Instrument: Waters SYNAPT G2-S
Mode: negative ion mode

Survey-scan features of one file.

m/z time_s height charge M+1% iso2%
304.919 143 2.3e2 - - -
394.891 143 2.1e2 - - -
460.842 143 2.0e2 - - -
334.924 143 1.9e2 - - -
244.888 143 1.5e2 - - -
102.957 143 1.4e2 - - -
382.828 143 5.0e2 - - -
352.858 143 3.0e2 - - -
350.886 143 2.0e2 - - -
159.934 143 1.9e2 - - -
220.939 144 6.1e2 - - -
118.943 144 5.8e2 - - -
156.895 144 3.7e2 - - -
478.840 144 3.2e2 - - -
278.900 144 1.6e2 - - -
160.892 144 3.5e2 - - -
336.857 144 2.4e2 - - -
116.982 144 1.5e2 - - -
258.915 145 3.3e2 - - -
294.878 145 2.7e2 - - -
433.134 145 2.4e2 - - -
178.884 145 2.3e2 - - -
510.776 145 2.8e2 - - -
388.874 145 2.3e2 - - -
322.870 146 3.9e2 - - -
298.916 146 3.3e2 - - -
155.915 146 2.7e2 - - -
143.939 146 2.6e2 - - -
340.872 146 1.9e2 - - -
289.860 146 2.6e2 - - -
456.862 146 2.1e2 - - -
316.888 146 2.1e2 - - -
324.865 146 6.0e2 - - -
408.824 146 4.5e2 - - -
472.821 146 3.5e2 - - -
470.822 146 3.0e2 - - -
264.871 146 2.5e2 - - -
376.820 146 2.5e2 - - -
229.915 146 2.4e2 - - -
361.857 146 1.7e2 - - -
196.921 147 4.5e2 - - -
272.882 147 3.3e2 - - -
322.908 147 2.9e2 - - -
256.899 147 2.8e2 - - -
231.918 147 1.7e2 - - -
168.889 148 3.3e2 - - -
297.120 148 2.8e2 - - -
192.929 148 2.7e2 - - -
270.861 148 2.6e2 - - -
336.865 148 2.1e2 - - -
154.947 148 1.8e2 - - -
302.897 148 1.3e2 - - -
159.894 148 3.4e2 - - -
306.899 148 2.6e2 - - -
234.872 148 2.5e2 - - -
191.022 148 2.2e2 - - -
196.884 149 4.2e2 - - -
308.915 149 3.9e2 - - -
151.924 149 3.3e2 - - -
262.867 149 3.0e2 - - -
156.895 149 2.6e2 - - -
252.890 149 2.6e2 - - -
110.970 149 4.4e2 - - -
202.943 149 2.5e2 - - -
238.895 149 1.7e2 - - -
340.836 150 5.9e2 - - -
240.929 150 4.5e2 - - -
318.872 150 4.1e2 - - -
254.918 150 4.0e2 - - -
184.877 150 3.7e2 - - -
226.931 150 3.4e2 - - -
320.894 150 3.1e2 - - -
532.757 150 2.6e2 - - -
145.930 150 6.6e2 - - -
148.900 150 3.1e2 - - -
306.930 150 3.1e2 - - -
196.919 150 3.0e2 - - -
207.930 150 2.8e2 - - -
227.901 150 2.0e2 - - -
252.905 150 2.0e2 - - -
385.873 150 1.8e2 - - -
307.855 150 1.8e2 - - -
342.835 150 1.8e2 - - -
388.875 150 1.7e2 - - -
206.973 150 1.7e2 - - -
565.045 151 6.2e2 - - -
326.905 151 4.1e2 - - -
460.837 151 3.1e2 - - -
335.890 151 2.5e2 - - -
178.884 151 2.2e2 - - -
352.861 151 2.1e2 - - -
136.863 151 2.0e2 - - -
494.808 151 2.0e2 - - -
256.885 151 1.6e2 - - -
330.879 151 2.6e2 - - -
229.915 151 2.1e2 - - -
182.900 152 4.3e2 - - -
195.906 152 2.6e2 - - -
360.844 152 2.4e2 - - -
200.881 152 2.3e2 - - -
316.889 152 2.1e2 - - -
167.919 152 2.0e2 - - -
238.870 152 3.2e2 - - -
384.841 152 2.5e2 - - -
180.880 152 1.9e2 - - -
376.818 152 3.1e2 - - -
264.874 152 2.8e2 - - -
99.926 152 2.4e2 - - -
192.909 152 1.8e2 - - -
294.878 153 3.0e2 - - -
254.924 153 2.2e2 - - -
264.883 153 2.2e2 - - -
330.840 153 2.1e2 - - -
524.851 153 1.3e2 - - -
306.924 153 4.2e2 - - -
366.865 153 3.3e2 - - -
472.830 153 2.6e2 - - -
394.889 153 2.5e2 - - -
208.937 153 1.5e2 - - -
424.818 154 2.3e2 - - -
164.895 154 2.1e2 - - -
540.746 154 1.0e2 - - -
258.916 155 3.7e2 - - -
307.858 155 3.3e2 - - -
202.940 155 2.1e2 - - -
180.973 155 4.5e2 - - -
298.917 155 3.4e2 - - -
492.802 155 2.0e2 - - -
238.912 156 4.1e2 - - -
476.815 156 3.4e2 - - -
180.921 156 2.9e2 - - -
401.835 156 1.7e2 - - -
146.963 156 4.8e2 - - -
240.874 156 3.2e2 - - -
366.861 156 3.1e2 - - -
326.900 156 3.0e2 - - -
117.936 156 1.7e2 - - -
344.880 157 3.6e2 - - -
388.844 157 2.8e2 - - -
237.909 157 1.7e2 - - -
195.905 157 1.6e2 - - -
478.787 157 2.1e2 - - -
402.828 157 1.8e2 - - -
168.889 158 4.3e2 - - -
220.940 158 4.3e2 - - -
191.018 158 3.2e2 - - -
324.885 158 3.1e2 - - -
330.882 158 3.0e2 - - -
398.869 158 2.4e2 - - -
96.960 159 6.1e2 - - -
186.937 159 3.2e2 - - -
276.898 159 2.6e2 - - -
241.883 159 1.9e2 - - -
565.057 160 5.1e2 - - -
460.840 160 3.3e2 - - -
506.778 160 2.5e2 - - -
332.869 160 2.1e2 - - -
310.867 160 1.9e2 - - -
476.806 160 1.9e2 - - -
240.926 160 4.7e2 - - -
184.951 160 3.4e2 - - -
160.893 160 3.1e2 - - -
231.932 160 2.1e2 - - -
178.949 160 1.7e2 - - -
440.882 161 3.0e2 - - -
245.894 161 3.0e2 - - -
344.877 161 2.8e2 - - -
385.871 161 2.7e2 - - -
238.915 161 2.4e2 - - -
392.875 161 1.9e2 - - -
229.875 161 1.9e2 - - -
369.859 161 1.5e2 - - -
154.946 161 1.5e2 - - -
196.922 161 5.0e2 - - -
322.879 161 4.9e2 - - -
328.906 161 4.5e2 - - -
326.841 161 3.4e2 - - -
211.909 161 2.9e2 - - -
536.114 162 6.2e2 - - -
336.859 162 3.5e2 - - -
244.885 162 3.0e2 - - -
317.882 162 4.2e2 - - -
228.893 162 2.2e2 - - -
102.971 163 2.8e2 - - -
382.837 163 2.2e2 - - -
291.881 164 3.0e2 - - -
316.886 164 2.2e2 - - -
394.890 164 2.2e2 - - -
294.029 164 3.9e2 - - -
152.918 164 3.6e2 - - -
323.855 164 3.0e2 - - -
200.881 164 2.1e2 - - -
342.832 164 1.3e2 - - -
324.885 165 3.1e2 - - -
379.818 165 2.1e2 - - -
152.895 165 3.9e2 - - -
290.888 165 3.8e2 - - -
264.872 165 3.3e2 - - -
307.858 165 3.2e2 - - -
148.955 165 3.1e2 - - -
306.925 165 2.5e2 - - -
196.919 166 3.2e2 - - -
184.950 166 2.8e2 - - -
279.857 166 2.2e2 - - -
129.936 166 1.6e2 - - -
265.826 166 1.4e2 - - -
393.045 168 5.0e2 - - -
322.889 168 4.0e2 - - -
245.859 168 3.4e2 - - -
191.056 168 2.6e2 - - -
192.929 168 2.5e2 - - -
397.860 168 1.8e2 - - -
298.919 168 1.7e2 - - -
200.966 168 3.7e2 - - -
250.842 168 2.5e2 - - -
164.895 168 1.9e2 - - -
262.858 169 3.9e2 - - -
483.040 169 2.7e2 - - -
117.928 169 2.6e2 - - -
154.895 169 1.4e2 - - -
310.936 170 3.8e2 - - -
332.860 170 2.3e2 - - -
322.915 170 1.8e2 - - -
310.930 171 4.5e2 - - -
393.041 171 3.5e2 - - -
326.904 171 4.8e2 - - -
336.857 171 3.3e2 - - -
180.912 172 5.5e2 - - -
565.048 172 5.4e2 - - -
378.923 172 4.4e2 - - -
391.028 172 4.1e2 - - -
307.854 172 3.7e2 - - -
330.880 172 2.6e2 - - -
178.949 172 1.4e2 - - -
393.045 173 4.2e2 - - -
232.900 173 3.1e2 - - -
102.934 173 1.3e2 - - -
117.936 173 2.6e2 - - -
136.863 173 2.0e2 - - -
415.024 173 1.8e2 - - -
264.874 174 4.5e2 - - -
180.922 174 2.8e2 - - -
311.833 174 2.7e2 - - -
276.898 174 1.8e2 - - -
370.053 174 5.4e2 - - -
310.873 174 2.9e2 - - -
272.882 174 2.9e2 - - -
168.890 174 2.0e2 - - -
254.918 175 3.9e2 - - -
246.888 175 3.6e2 - - -
308.916 175 2.6e2 - - -
470.818 175 1.9e2 - - -
274.886 175 1.5e2 - - -
324.883 176 2.2e2 - - -
186.929 176 6.4e2 - - -
166.910 176 5.3e2 - - -
184.877 176 3.1e2 - - -
216.930 176 2.4e2 - - -
385.873 177 3.3e2 - - -
102.972 177 3.0e2 - - -
180.925 177 2.4e2 - - -
291.883 178 4.2e2 - - -
392.850 178 3.8e2 - - -
290.885 178 3.6e2 - - -
317.879 178 3.4e2 - - -
408.824 179 4.4e2 - - -
159.893 179 2.8e2 - - -
241.902 179 2.5e2 - - -
187.942 179 2.5e2 - - -
143.936 179 2.2e2 - - -
340.869 179 1.8e2 - - -
294.830 180 5.6e2 - - -
289.894 180 4.2e2 - - -
394.891 180 3.4e2 - - -
401.836 180 2.7e2 - - -
321.858 180 2.1e2 - - -
460.838 180 4.7e2 - - -
424.822 180 3.8e2 - - -
335.888 180 3.7e2 - - -
310.857 180 2.4e2 - - -
297.900 180 2.0e2 - - -
96.960 181 5.7e2 - - -
323.856 181 4.0e2 - - -
492.804 181 2.2e2 - - -
240.927 181 2.1e2 - - -
490.768 181 1.3e2 - - -
340.854 181 1.3e2 - - -
134.865 182 5.6e2 - - -
629.182 182 4.8e2 - - -
245.860 182 4.2e2 - - -
378.918 183 4.2e2 - - -
161.926 183 2.6e2 - - -
349.852 183 2.4e2 - - -
291.891 183 2.3e2 - - -
200.966 183 1.7e2 - - -
356.831 183 6.1e2 - - -
265.826 183 2.8e2 - - -
476.807 183 2.3e2 - - -
237.907 183 2.0e2 - - -
162.893 184 4.6e2 - - -
250.840 184 3.8e2 - - -
440.890 184 3.0e2 - - -
229.875 184 2.6e2 - - -
456.862 184 2.4e2 - - -
420.841 184 2.3e2 - - -
475.835 184 2.3e2 - - -
392.846 185 2.6e2 - - -
359.873 185 2.5e2 - - -
254.915 185 1.7e2 - - -
207.931 186 6.1e2 - - -
407.850 186 2.2e2 - - -
385.871 187 6.0e2 - - -
158.978 187 4.1e2 - - -
279.858 187 3.1e2 - - -
117.929 187 3.1e2 - - -
439.049 187 2.6e2 - - -
173.870 187 2.4e2 - - -
335.893 188 5.7e2 - - -
180.912 188 4.6e2 - - -
317.881 188 4.6e2 - - -
231.932 188 3.0e2 - - -
321.858 188 2.8e2 - - -
242.946 190 6.3e2 - - -
323.852 190 4.2e2 - - -
271.875 190 4.1e2 - - -
310.932 190 3.7e2 - - -
178.977 190 3.6e2 - - -
272.883 190 2.7e2 - - -
185.884 190 2.6e2 - - -
265.831 191 3.2e2 - - -
365.884 191 3.1e2 - - -
340.862 191 2.1e2 - - -
392.852 192 3.0e2 - - -
356.828 192 2.7e2 - - -
491.014 194 6.0e2 - - -
439.969 194 4.7e2 - - -
483.038 194 4.6e2 - - -
519.965 194 4.0e2 - - -
450.960 194 3.9e2 - - -
414.020 194 3.1e2 - - -
536.960 194 3.0e2 - - -
326.062 196 6.6e2 - - -
558.940 196 6.0e2 - - -
422.967 196 5.9e2 - - -
492.967 196 5.4e2 - - -
388.962 196 4.4e2 - - -
179.035 196 4.3e2 - - -
783.065 196 3.3e2 - - -
409.038 196 3.3e2 - - -
765.110 196 3.1e2 - - -
178.027 196 2.9e2 - - -
477.026 196 2.7e2 - - -
414.068 196 2.3e2 - - -
466.973 196 1.8e2 - - -
467.014 197 6.6e2 - - -
761.086 197 5.8e2 - - -
491.958 197 5.6e2 - - -
474.989 197 5.2e2 1 47 -
585.931 197 4.3e2 - - -
189.056 197 3.6e2 - - -
469.027 197 3.6e2 - - -
541.914 197 3.0e2 - - -
241.883 197 2.5e2 - - -
415.034 197 2.5e2 - - -
333.977 197 2.4e2 - - -
372.063 199 6.4e2 - - -
231.013 199 5.8e2 - - -
510.983 199 5.3e2 - - -
542.971 199 4.6e2 - - -
535.957 199 4.4e2 - - -
173.009 199 4.1e2 - - -
311.833 199 2.9e2 - - -
421.959 199 2.8e2 - - -
370.070 200 3.5e2 - - -
610.958 200 3.4e2 - - -
594.989 200 2.2e2 - - -
192.023 202 6.2e2 - - -
161.926 202 4.3e2 - - -
195.030 202 3.2e2 - - -
391.841 202 2.6e2 - - -
626.927 202 2.5e2 - - -
326.903 202 1.8e2 - - -
413.010 203 3.5e2 - - -
318.880 203 2.5e2 - - -
211.908 204 5.4e2 - - -
423.972 204 4.6e2 - - -
422.963 204 3.9e2 - - -
351.039 204 3.8e2 - - -
409.018 204 3.6e2 - - -
483.012 204 2.5e2 - - -
585.939 204 1.6e2 - - -
143.936 205 2.4e2 - - -
206.974 207 2.2e2 - - -
240.874 208 2.1e2 - - -
414.021 208 1.6e2 - - -
397.860 209 3.2e2 - - -
184.950 209 2.6e2 - - -
392.850 209 2.2e2 - - -
240.903 210 5.5e2 - - -
424.822 210 4.6e2 - - -
